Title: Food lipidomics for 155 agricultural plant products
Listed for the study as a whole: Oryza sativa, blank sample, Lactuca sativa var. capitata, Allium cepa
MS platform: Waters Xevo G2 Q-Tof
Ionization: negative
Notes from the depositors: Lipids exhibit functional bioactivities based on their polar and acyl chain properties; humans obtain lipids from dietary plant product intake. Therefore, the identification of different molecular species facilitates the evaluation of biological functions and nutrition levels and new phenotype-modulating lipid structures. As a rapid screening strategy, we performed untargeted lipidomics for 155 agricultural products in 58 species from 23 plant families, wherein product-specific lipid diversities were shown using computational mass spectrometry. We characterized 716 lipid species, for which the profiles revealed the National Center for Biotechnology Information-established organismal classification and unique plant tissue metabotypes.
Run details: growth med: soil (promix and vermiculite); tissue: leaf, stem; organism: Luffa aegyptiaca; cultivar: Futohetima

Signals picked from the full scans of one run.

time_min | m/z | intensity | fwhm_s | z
7.68 | 121.0415 | 2.6e2 | 1 | -
7.68 | 696.4600 | 3.5e2 | 2 | -
7.68 | 746.5968 | 2.2e2 | 1 | -
7.69 | 939.5338 | 3.5e2 | 4 | -
7.69 | 120.0554 | 2.9e2 | 3 | -
7.69 | 694.4476 | 4.1e2 | 2 | -
7.69 | 142.8806 | 2.1e2 | 2 | -
7.69 | 293.1816 | 2.1e2 | 2 | -
7.70 | 951.5090 | 3.0e2 | 3 | 1
7.70 | 144.8808 | 3.0e2 | 3 | -
7.70 | 969.7658 | 2.8e2 | 4 | -
7.70 | 160.8422 | 2.5e2 | 2 | -
7.71 | 257.8174 | 3.4e2 | 2 | -
7.72 | 696.4788 | 4.2e2 | 2 | -
7.72 | 243.9014 | 2.6e2 | 3 | -
7.72 | 952.5258 | 4.0e2 | 3 | -
7.72 | 124.0525 | 2.5e2 | 2 | -
7.73 | 160.8392 | 2.1e2 | 2 | -
7.73 | 127.0506 | 2.4e2 | 4 | -
7.74 | 123.0577 | 2.8e2 | 2 | -
7.74 | 257.8213 | 2.4e2 | 4 | -
7.74 | 255.8206 | 3.6e2 | 2 | -
7.75 | 187.9416 | 2.8e2 | 1 | -
7.75 | 136.0462 | 2.4e2 | 2 | -
7.76 | 672.4659 | 4.0e2 | 5 | -
7.76 | 561.5675 | 3.2e2 | 3 | -
7.77 | 159.9781 | 2.8e2 | 1 | -
7.77 | 694.4545 | 2.7e2 | 2 | -
7.78 | 671.4612 | 7.1e2 | 11 | -
7.78 | 938.5420 | 3.0e2 | 3 | -
7.79 | 134.0343 | 2.2e2 | 2 | -
7.80 | 732.4520 | 2.8e2 | 4 | -
7.80 | 756.4482 | 4.2e2 | 2 | -
7.80 | 142.8839 | 3.6e2 | 3 | -
7.80 | 322.7159 | 2.9e2 | 3 | -
7.81 | 146.9638 | 2.0e2 | 3 | -
7.82 | 299.2041 | 4.9e2 | 2 | -
7.82 | 937.5336 | 4.6e2 | 3 | -
7.82 | 535.5486 | 3.8e2 | 2 | -
7.83 | 320.7158 | 2.6e2 | 3 | -
